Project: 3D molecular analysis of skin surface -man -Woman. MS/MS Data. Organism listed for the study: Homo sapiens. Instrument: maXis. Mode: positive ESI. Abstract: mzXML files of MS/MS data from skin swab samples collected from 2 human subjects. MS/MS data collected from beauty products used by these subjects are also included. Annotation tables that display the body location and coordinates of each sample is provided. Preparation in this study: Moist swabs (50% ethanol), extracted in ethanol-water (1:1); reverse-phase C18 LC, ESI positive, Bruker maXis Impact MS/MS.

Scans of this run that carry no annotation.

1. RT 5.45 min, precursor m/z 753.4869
230.910(55)
296.225(35)
296.959(49)
297.181(62)
299.753(34)
340.892(43)
345.795(59)
395.166(48)
417.101(66)
482.086(40)
494.289(41)
521.027(39)
581.306(100)
582.298(50)
609.267(45)
620.699(40)
621.368(43)
640.216(54)
665.404(39)
695.200(45)
708.711(50)
751.118(39)

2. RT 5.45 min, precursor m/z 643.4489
133.084(98)
145.078(41)
146.094(55)
177.110(50)
199.168(100)
200.171(38)
215.129(55)
233.140(45)
263.074(45)
288.773(45)
295.189(56)
325.947(40)
365.218(43)
456.193(56)
549.933(46)
559.163(41)
561.353(41)
571.948(53)
577.356(63)
578.375(52)
607.078(51)
633.829(55)

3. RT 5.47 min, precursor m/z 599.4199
133.086(27)
142.938(9)
145.082(11)
189.099(14)
199.170(100)
200.174(22)
207.124(20)
215.137(10)
221.135(12)
300.942(13)
311.121(16)
313.133(11)
317.234(12)
331.253(10)
339.197(11)
343.236(11)
348.851(12)
454.261(10)
534.340(16)
560.246(10)
569.846(17)
597.834(11)

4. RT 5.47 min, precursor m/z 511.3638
133.089(17)
145.088(11)
163.100(12)
177.133(11)
199.169(100)
200.180(13)
214.187(11)
233.149(12)
251.159(15)
259.793(14)
281.961(10)
300.231(10)
311.134(18)
314.903(12)
335.105(11)
358.214(11)
361.256(10)
371.174(14)
405.284(11)
449.823(11)
491.250(10)
509.775(11)

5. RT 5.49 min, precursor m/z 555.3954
133.094(20)
145.078(11)
195.119(12)
199.170(100)
200.172(28)
233.143(13)
290.144(12)
311.119(10)
311.147(11)
317.236(16)
336.713(12)
361.248(16)
388.290(18)
410.246(18)
410.729(11)
438.327(13)
449.307(12)
459.095(11)
467.321(12)
477.270(14)
511.349(11)
538.390(18)

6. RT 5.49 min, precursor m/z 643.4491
133.086(13)
177.112(12)
177.136(16)
189.114(14)
198.968(19)
199.169(100)
200.174(30)
206.938(19)
212.977(17)
216.134(18)
239.111(17)
239.146(15)
243.202(13)
251.153(14)
306.901(15)
333.156(12)
350.260(12)
365.233(22)
405.284(20)
475.104(13)
494.351(17)
599.265(14)

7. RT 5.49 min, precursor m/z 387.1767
136.924(45)
155.139(29)
187.028(31)
192.877(47)
219.063(44)
236.916(31)
259.155(29)
305.111(100)
306.131(32)
307.110(30)
323.120(61)
325.110(42)
341.127(47)
342.131(34)
346.139(30)
348.167(30)
358.376(35)
359.132(33)
364.156(36)
377.166(30)
385.216(45)
385.338(48)

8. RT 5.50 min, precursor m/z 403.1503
113.966(58)
136.921(97)
141.002(50)
154.934(88)
179.048(49)
209.937(49)
219.057(55)
241.127(69)
254.833(55)
259.130(50)
301.172(54)
320.093(49)
321.096(71)
339.095(58)
341.122(50)
357.099(60)
363.122(50)
378.117(85)
379.155(48)
380.130(100)
381.122(48)
401.181(53)

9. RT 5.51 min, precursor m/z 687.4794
108.092(56)
133.081(57)
154.093(65)
175.098(45)
177.110(49)
189.119(59)
199.170(100)
200.168(55)
239.166(78)
289.152(68)
311.122(55)
380.140(48)
409.106(56)
431.309(78)
454.138(45)
459.036(54)
566.366(46)
591.367(60)
609.075(49)
621.393(62)
627.237(59)
647.251(46)

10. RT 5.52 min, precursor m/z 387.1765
133.091(29)
136.868(25)
136.928(26)
154.941(24)
172.938(30)
192.878(27)
195.133(22)
200.188(29)
201.940(36)
282.281(100)
283.283(40)
305.109(34)
306.108(33)
306.131(33)
323.118(33)
330.152(24)
341.131(35)
346.136(24)
364.143(40)
366.151(21)
385.211(54)
385.254(23)

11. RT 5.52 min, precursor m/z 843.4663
144.925(6)
150.064(5)
222.083(8)
311.125(100)
311.191(7)
312.128(6)
312.303(7)
313.123(8)
313.873(4)
316.225(6)
329.140(9)
336.104(9)
352.168(10)
374.228(7)
443.135(5)
491.135(6)
563.278(6)
578.269(6)
798.474(5)
828.212(4)
840.401(5)
841.513(46)

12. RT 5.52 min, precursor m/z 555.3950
120.959(4)
133.092(17)
134.092(15)
142.934(16)
145.083(13)
189.110(11)
195.128(12)
199.172(100)
200.170(13)
243.220(13)
277.160(11)
289.145(14)
307.156(13)
311.130(20)
312.123(14)
342.849(12)
357.213(10)
361.260(19)
405.282(10)
410.782(5)
411.242(15)
494.355(10)

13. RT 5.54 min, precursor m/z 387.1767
136.921(54)
137.131(23)
155.142(23)
199.170(24)
227.206(15)
241.155(18)
242.963(23)
282.279(45)
283.285(22)
284.287(16)
305.101(46)
323.117(62)
324.121(20)
341.129(100)
343.137(20)
346.869(15)
348.141(18)
359.145(18)
364.143(17)
382.144(19)
385.222(55)
385.268(27)

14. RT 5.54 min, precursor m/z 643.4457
95.084(45)
126.972(41)
134.089(41)
144.939(38)
145.081(32)
177.115(40)
199.172(100)
200.174(31)
211.931(33)
221.138(48)
232.042(54)
234.147(57)
303.866(33)
304.185(40)
306.908(33)
307.183(33)
332.244(42)
335.193(35)
355.212(39)
380.120(31)
405.284(30)
473.089(43)

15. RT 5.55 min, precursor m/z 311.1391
142.938(100)
142.996(3)
143.032(6)
144.932(12)
145.040(16)
147.113(15)
150.977(13)
193.962(7)
227.857(15)
255.822(22)
258.864(18)
268.264(69)
269.274(11)
269.761(5)
275.246(15)
281.763(20)
304.758(18)
308.800(11)
309.122(16)

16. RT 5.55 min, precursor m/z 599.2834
142.939(35)
177.117(23)
199.168(86)
200.173(18)
200.196(31)
221.132(21)
227.200(25)
289.142(23)
289.870(17)
311.125(100)
311.182(33)
312.123(35)
312.148(28)
313.120(40)
331.252(33)
361.263(27)
375.260(14)
454.257(24)
454.761(25)
553.115(25)
596.317(31)
597.245(24)

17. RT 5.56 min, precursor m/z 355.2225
311.849(32)
312.122(100)
313.121(19)
313.291(32)
314.123(32)
314.296(30)
330.152(53)
331.299(28)

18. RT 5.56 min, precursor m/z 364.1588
136.924(45)
143.001(20)
154.939(39)
195.122(44)
233.079(29)
243.171(22)
305.109(36)
305.877(19)
323.120(50)
326.252(19)
330.163(27)
341.130(100)
342.135(35)
343.140(26)
359.141(20)

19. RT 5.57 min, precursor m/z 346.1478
120.954(37)
121.879(20)
241.237(54)
241.820(23)
242.114(15)
242.234(44)
280.223(55)
290.148(57)
323.115(100)
326.256(37)
327.194(29)
341.135(51)
344.188(46)

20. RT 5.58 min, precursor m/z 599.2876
199.170(23)
207.055(17)
311.122(100)
312.134(18)
313.125(14)
313.270(8)
315.072(24)
325.283(19)
329.130(17)
331.209(15)
358.824(16)
431.101(7)
439.194(18)
448.141(13)
454.257(14)
533.319(10)
564.336(5)
582.464(12)
584.295(17)
594.710(9)
596.390(17)
597.386(7)

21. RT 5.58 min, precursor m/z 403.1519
113.963(36)
136.926(32)
154.929(36)
193.914(26)
211.934(40)
229.943(26)
239.126(31)
305.097(32)
311.130(28)
339.091(27)
341.127(42)
342.098(28)
346.121(28)
357.100(34)
361.346(26)
363.111(27)
364.151(34)
365.146(26)
375.104(34)
379.120(34)
380.118(100)
382.151(68)

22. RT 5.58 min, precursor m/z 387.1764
136.921(47)
193.893(21)
282.280(100)
283.285(37)
305.109(48)
313.859(25)
317.266(25)
323.119(51)
324.117(20)
329.094(19)
341.143(57)
342.422(21)
343.133(28)
346.136(54)
364.149(32)
366.185(19)
367.984(27)
369.386(19)
384.146(25)
385.191(22)
385.293(34)
385.345(47)

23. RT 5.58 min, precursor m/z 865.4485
142.940(50)
145.090(23)
164.924(26)
180.932(18)
199.164(23)
199.991(29)
260.884(20)
263.077(16)
278.910(20)
293.257(20)
307.176(24)
311.124(47)
311.161(20)
312.125(21)
313.130(24)
598.276(18)
599.265(100)
599.844(19)
600.275(55)
601.269(22)
797.483(20)
798.457(24)

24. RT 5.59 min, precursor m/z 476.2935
158.922(58)
183.160(100)
226.828(32)
227.194(58)
305.098(36)
323.115(58)
338.303(48)
339.846(30)
347.147(68)
352.991(47)
374.324(55)
376.274(39)
405.172(45)
407.156(62)
413.156(51)
416.958(24)
436.160(73)
455.063(61)
455.186(41)
473.765(71)

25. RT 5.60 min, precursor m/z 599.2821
142.936(11)
179.024(20)
227.209(47)
311.126(100)
311.217(43)
312.127(46)
312.183(31)
313.320(37)
330.138(35)
352.846(16)
406.298(43)
406.924(37)
431.072(51)
455.262(48)
472.406(40)
485.709(62)
497.106(39)
551.278(42)

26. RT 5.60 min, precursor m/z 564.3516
138.924(63)
173.095(53)
228.202(60)
240.232(57)
297.246(73)
303.110(53)
316.179(19)
388.232(77)
522.258(40)
541.090(44)
541.256(60)
553.354(100)
561.321(67)
561.862(51)
562.320(41)
562.801(56)

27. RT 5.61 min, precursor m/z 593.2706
278.234(34)
302.061(19)
303.113(25)
309.199(50)
311.133(100)
312.134(22)
313.119(33)
327.101(29)
328.088(17)
329.152(41)
338.161(35)
425.070(30)
451.272(17)
454.766(25)
532.116(32)
551.978(22)
552.254(15)
577.281(30)
579.284(17)
585.796(37)
590.070(28)
591.308(23)

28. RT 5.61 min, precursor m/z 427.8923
112.961(19)
120.921(17)
136.920(20)
152.996(18)
154.930(28)
172.946(19)
254.941(17)
288.922(16)
305.112(34)
311.128(15)
312.046(18)
316.267(16)
323.115(24)
341.131(30)
346.133(100)
347.130(19)
364.149(59)
365.151(21)
384.278(24)
387.166(16)
387.244(17)
393.838(17)

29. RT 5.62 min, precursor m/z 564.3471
132.987(90)
227.200(100)
311.122(47)
311.270(47)
395.186(71)
399.322(56)
411.157(7)
464.770(40)
470.065(50)
475.403(37)
505.257(54)
517.753(37)
524.215(57)
527.272(84)
540.979(77)
558.730(18)
561.320(63)

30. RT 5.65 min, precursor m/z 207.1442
134.054(9)
165.938(100)
176.924(20)
180.197(15)

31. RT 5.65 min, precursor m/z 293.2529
140.103(48)
142.119(74)
158.117(61)
160.136(100)
165.884(47)
217.094(47)
251.203(89)
265.128(73)
273.213(64)
274.227(65)
285.140(89)
291.124(52)

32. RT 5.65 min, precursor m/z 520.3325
177.112(68)
239.025(57)
248.998(52)
298.201(100)
311.126(57)
332.144(72)
339.278(72)
374.932(62)
393.163(73)
430.754(43)
471.351(48)
473.141(50)
480.061(55)
483.091(45)
498.491(53)
504.059(77)
509.807(62)
517.269(83)
517.730(48)
517.807(82)
518.133(48)
518.591(42)

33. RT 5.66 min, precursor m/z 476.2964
227.197(75)
256.125(95)
270.130(53)
283.939(88)
298.301(60)
311.134(77)
363.176(100)
372.970(67)
374.274(53)
388.949(60)
396.333(56)
397.344(60)
411.411(89)
433.132(47)
435.146(67)
436.126(61)
439.265(54)
469.112(53)
473.050(63)
473.319(79)
474.336(93)
474.770(77)

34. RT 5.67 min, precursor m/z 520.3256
128.952(51)
227.203(62)
285.177(52)
303.200(62)
311.126(51)
312.127(62)
319.101(51)
364.956(38)
387.229(53)
454.923(61)
477.940(49)
497.262(76)
498.501(100)
502.007(63)
507.487(71)
508.523(72)
509.286(54)
510.319(54)
511.367(35)
511.398(30)
518.197(37)
518.306(29)

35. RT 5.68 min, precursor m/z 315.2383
80.026(3)
134.080(3)
212.208(20)
252.119(24)
253.074(18)
268.261(40)
268.739(15)
269.266(31)
269.947(32)
270.278(26)
281.049(25)
282.282(23)
288.851(10)
296.294(24)
310.758(11)
313.260(30)
313.319(100)

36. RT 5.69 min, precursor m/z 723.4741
287.015(78)
311.125(62)
425.986(79)
442.294(100)
451.129(62)
452.224(59)
454.142(50)
454.953(76)
467.278(95)
483.962(55)
527.094(50)
556.921(72)
569.942(67)
629.848(60)
648.596(50)
663.450(52)
664.999(98)
677.178(76)
679.266(79)
697.064(95)
721.320(53)
721.432(64)

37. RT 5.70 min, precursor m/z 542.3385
135.014(70)
212.911(75)
237.971(65)
286.075(84)
290.958(73)
297.830(70)
327.205(79)
383.955(89)
418.317(67)
433.936(64)
462.294(65)
480.484(91)
500.991(100)
506.269(65)
509.937(84)
510.002(86)
512.754(87)
519.334(78)
521.518(89)
531.826(81)
539.308(73)
539.823(70)

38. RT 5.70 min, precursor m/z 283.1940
140.035(100)
157.116(73)
161.056(98)
165.049(96)
172.987(73)
208.099(98)
219.048(76)
225.228(82)
240.220(35)
251.163(82)
254.843(53)
269.803(93)
281.163(64)

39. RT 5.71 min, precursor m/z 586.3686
287.018(62)
297.243(61)
309.223(83)
311.126(67)
315.119(100)
344.945(73)
360.946(56)
376.016(66)
383.156(70)
383.807(72)
449.212(98)
475.338(59)
521.572(64)
521.790(84)
539.227(77)
542.804(61)
550.647(67)
575.852(81)
583.329(61)
583.862(72)
584.305(62)
584.521(80)

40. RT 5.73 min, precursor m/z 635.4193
102.068(100)
270.985(66)
341.094(50)
373.793(52)
393.309(78)
418.785(56)
420.856(68)
421.019(56)
424.984(74)
446.349(50)
457.898(70)
500.808(72)
503.019(54)
505.848(66)
507.276(58)
540.794(44)
551.105(58)
553.780(64)
605.540(80)
630.463(50)
633.353(74)
633.539(50)

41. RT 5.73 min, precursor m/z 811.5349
285.853(67)
323.058(100)
394.858(61)
411.916(57)
420.831(59)
428.017(56)
548.264(72)
567.301(66)
611.046(56)
611.302(74)
611.420(64)
679.406(54)
682.787(79)
685.785(82)
717.925(62)
720.978(61)
724.513(69)
749.826(69)
761.564(72)
766.040(79)
768.961(80)
809.589(62)

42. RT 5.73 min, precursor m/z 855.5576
226.945(65)
259.117(100)
378.276(67)
445.253(53)
445.334(77)
456.886(60)
475.108(70)
497.239(58)
520.155(63)
533.711(60)
552.966(54)
558.007(49)
570.317(72)
591.294(51)
599.216(53)
637.220(65)
654.813(74)
665.112(65)
717.227(67)
723.445(68)
808.316(54)
847.332(58)

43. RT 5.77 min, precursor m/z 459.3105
133.082(44)
158.924(35)
227.200(100)
273.183(29)
277.164(44)
288.145(17)
296.297(27)
317.940(32)
350.819(44)
394.941(38)
405.300(47)
417.109(31)
422.183(26)
436.185(21)
442.938(43)
453.799(16)
455.772(19)
456.278(27)
457.056(16)
457.247(44)
457.298(34)

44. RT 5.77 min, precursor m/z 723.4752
135.005(55)
155.092(76)
212.125(65)
256.966(59)
331.176(79)
333.153(77)
411.117(99)
419.245(63)
431.911(72)
448.951(62)
455.301(61)
458.716(68)
523.268(100)
549.271(61)
573.357(54)
588.960(54)
603.398(62)
617.377(73)
635.092(66)
705.251(90)
716.209(70)
720.956(66)

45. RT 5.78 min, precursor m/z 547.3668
148.002(70)
155.983(59)
210.869(77)
227.203(77)
228.200(59)
303.141(56)
358.874(88)
375.206(50)
384.142(39)
416.207(100)
454.723(53)
468.492(36)
470.993(69)
471.991(56)
483.200(39)
489.977(92)
499.927(41)
519.992(56)
543.839(81)
544.474(33)
545.317(95)
545.431(66)

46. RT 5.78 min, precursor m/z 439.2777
199.167(100)
200.176(17)
227.201(25)
228.200(11)
243.199(14)
270.981(14)
281.153(10)
321.173(13)
331.255(14)
378.160(10)
381.332(9)
385.836(13)
395.946(13)
397.154(10)
398.241(10)
411.129(10)
416.179(10)
436.239(29)
436.741(14)
437.197(13)
437.234(20)
437.311(35)

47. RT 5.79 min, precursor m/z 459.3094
126.970(27)
139.053(36)
215.091(26)
227.201(100)
228.211(38)
261.750(31)
286.883(29)
320.286(31)
322.019(31)
335.230(29)
356.282(31)
357.319(31)
374.964(28)
388.879(25)
412.171(32)
417.085(25)
428.264(29)
450.288(31)
456.788(32)
457.090(24)
457.179(25)
457.272(31)

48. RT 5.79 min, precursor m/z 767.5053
216.904(53)
228.203(67)
242.926(54)
265.180(61)
426.085(47)
525.273(53)
542.271(54)
563.770(67)
567.294(100)
567.337(50)
568.295(50)
637.898(60)
642.081(51)
648.460(51)
664.117(64)
665.743(64)
686.087(49)
701.405(58)
739.522(51)
743.922(83)
749.456(60)
765.469(50)

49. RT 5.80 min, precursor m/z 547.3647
115.958(73)
153.955(85)
226.954(68)
244.896(75)
312.979(54)
325.983(85)
339.806(51)
368.935(90)
370.351(98)
375.201(73)
395.139(71)
408.897(75)
441.286(71)
470.739(59)
495.166(83)
499.754(64)
505.799(66)
516.197(92)
528.292(97)
544.163(51)
545.312(73)
545.406(100)

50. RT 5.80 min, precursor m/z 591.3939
135.000(56)
157.001(41)
220.943(66)
239.087(59)
268.938(46)
278.952(83)
370.845(47)
374.120(54)
377.186(80)
393.314(49)
405.897(59)
430.787(53)
463.176(40)
509.848(40)
516.880(44)
517.667(57)
543.906(50)
547.994(44)
548.376(47)
564.781(100)
573.315(57)
585.710(57)

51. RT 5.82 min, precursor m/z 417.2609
124.121(23)
131.008(27)
183.171(24)
225.966(28)
227.200(32)
265.997(33)
295.161(28)
317.958(25)
329.072(25)
331.988(24)
332.953(25)
347.845(30)
354.200(26)
358.094(27)
372.168(28)
374.898(26)
377.143(24)
395.178(28)
400.070(25)
414.229(29)
415.269(100)
415.433(28)

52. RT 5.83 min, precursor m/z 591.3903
171.111(100)
291.036(52)
295.196(31)
372.924(46)
384.856(45)
405.020(33)
407.024(63)
427.128(45)
447.241(57)
509.996(39)
530.961(37)
549.854(94)
554.389(43)
554.651(39)
564.294(34)
582.359(15)
588.873(28)
589.366(84)

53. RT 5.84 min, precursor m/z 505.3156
177.110(63)
227.208(59)
228.211(60)
228.215(47)
243.053(55)
305.150(42)
308.178(58)
347.229(48)
372.985(45)
397.967(44)
439.273(46)
454.286(100)
454.810(53)
458.179(47)
464.847(46)
486.108(49)
494.809(46)
497.301(47)
502.247(48)
503.256(44)
503.317(69)
503.805(45)

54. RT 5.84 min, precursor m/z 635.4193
133.088(74)
166.086(97)
195.881(52)
235.949(71)
294.000(89)
302.020(79)
339.850(69)
364.154(45)
365.728(48)
415.250(68)
435.218(58)
461.776(76)
523.732(69)
528.858(79)
529.797(73)
593.871(56)
599.742(61)
608.103(61)
612.172(87)
627.169(100)
633.367(40)
633.483(47)

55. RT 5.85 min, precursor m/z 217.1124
151.971(23)
191.149(100)
191.944(77)

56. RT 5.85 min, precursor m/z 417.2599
136.917(41)
175.095(51)
183.177(35)
207.009(56)
216.921(59)
227.198(46)
243.121(46)
255.148(75)
275.157(28)
284.861(39)
300.814(56)
328.091(44)
332.949(33)
333.189(46)
355.142(53)
370.170(39)
403.343(55)
406.755(75)
414.234(46)
414.737(66)
415.267(100)

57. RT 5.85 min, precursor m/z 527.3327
115.963(51)
135.001(57)
142.944(44)
227.201(57)
287.190(100)
335.186(44)
447.114(45)
461.276(44)
461.764(53)
465.160(65)
476.290(52)
476.801(49)
487.324(46)
499.189(48)
502.787(47)
506.850(49)
507.133(45)
510.863(66)
524.288(60)
524.828(78)
525.273(76)
525.339(45)

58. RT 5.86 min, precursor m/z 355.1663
113.084(47)
135.002(31)
142.948(100)
253.279(18)
262.149(27)
275.193(33)
294.061(37)
312.197(17)
313.278(33)
321.073(40)
323.129(27)
329.115(50)
331.295(29)
332.299(36)
341.708(33)
353.006(33)

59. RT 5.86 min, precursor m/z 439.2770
199.170(45)
209.098(77)
226.175(37)
227.200(100)
228.208(65)
264.088(71)
268.863(44)
269.757(49)
271.194(57)
345.251(39)
352.214(63)
355.145(99)
355.298(48)
356.153(47)
357.145(44)
388.251(61)
428.267(51)
433.040(59)
436.758(57)
437.238(56)
437.282(45)
437.317(49)

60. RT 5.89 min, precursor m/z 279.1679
95.090(100)
107.052(69)
182.058(76)
186.966(76)
236.237(53)

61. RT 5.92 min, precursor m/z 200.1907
122.088(70)
128.105(77)
140.103(70)
142.123(92)
143.124(95)
156.137(45)
159.974(72)
170.153(97)
171.090(58)
177.953(100)
182.153(62)
187.107(15)

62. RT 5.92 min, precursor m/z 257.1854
111.039(17)
117.090(36)
130.108(44)
137.966(16)
199.181(25)
218.851(20)
219.158(31)
219.219(39)
228.161(100)
237.174(30)
244.164(35)

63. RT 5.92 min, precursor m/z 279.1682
222.115(39)
236.145(63)
279.168(100)
